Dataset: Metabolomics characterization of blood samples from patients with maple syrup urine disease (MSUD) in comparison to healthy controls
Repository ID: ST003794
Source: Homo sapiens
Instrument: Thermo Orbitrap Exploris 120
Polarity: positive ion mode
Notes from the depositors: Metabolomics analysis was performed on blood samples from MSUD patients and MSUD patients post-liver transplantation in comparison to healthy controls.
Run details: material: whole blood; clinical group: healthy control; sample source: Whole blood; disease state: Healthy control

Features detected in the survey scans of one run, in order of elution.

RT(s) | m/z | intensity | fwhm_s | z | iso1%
28 | 446.7921 | 3.4e5 | 2 | - | -
28 | 832.6543 | 3.4e5 | 1 | - | -
28 | 764.6664 | 3.4e5 | 2 | - | -
28 | 716.7452 | 3.1e5 | 1 | - | -
28 | 425.2146 | 3.1e5 | 6 | - | -
28 | 360.9577 | 2.9e5 | 2 | - | -
28 | 632.7822 | 2.8e5 | 1 | - | -
28 | 846.6298 | 2.7e5 | 1 | - | -
28 | 84.9114 | 2.7e5 | 4 | - | -
28 | 276.9963 | 2.5e5 | 2 | - | -
28 | 378.9003 | 2.4e5 | 1 | - | -
28 | 169.0947 | 2.4e5 | 4 | - | -
28 | 438.8971 | 2.4e5 | 1 | - | -
28 | 736.6973 | 2.3e5 | 1 | - | -
28 | 210.8821 | 2.3e5 | 2 | - | -
28 | 784.7351 | 2.0e5 | 2 | - | -
28 | 666.7289 | 2.0e5 | 1 | - | -
28 | 362.8307 | 2.0e5 | 1 | - | -
28 | 719.7236 | 1.9e5 | 1 | - | -
28 | 292.9702 | 1.8e5 | 2 | - | -
28 | 124.9288 | 1.7e5 | 2 | - | -
28 | 548.8210 | 1.7e5 | 1 | - | -
28 | 374.8086 | 1.2e6 | 2 | - | -
28 | 441.1886 | 1.1e6 | 5 | 1 | 24
28 | 278.8695 | 6.1e5 | 2 | - | -
28 | 328.8850 | 3.6e5 | 2 | - | -
28 | 374.9732 | 3.3e5 | 2 | - | -
28 | 788.6772 | 3.3e5 | 1 | - | -
28 | 696.6825 | 2.6e5 | 1 | - | -
28 | 430.8181 | 2.6e5 | 1 | - | -
28 | 126.9209 | 2.5e5 | 2 | - | -
28 | 848.6280 | 2.5e5 | 1 | - | -
28 | 166.9508 | 1.9e5 | 2 | - | -
28 | 856.6636 | 1.8e5 | 1 | - | -
28 | 390.9472 | 1.6e5 | 1 | - | -
28 | 584.7162 | 1.2e6 | 1 | - | -
28 | 568.7423 | 1.2e6 | 1 | - | -
28 | 586.7137 | 7.7e5 | 1 | - | -
28 | 552.7686 | 7.6e5 | 1 | - | -
28 | 570.7400 | 7.3e5 | 1 | - | -
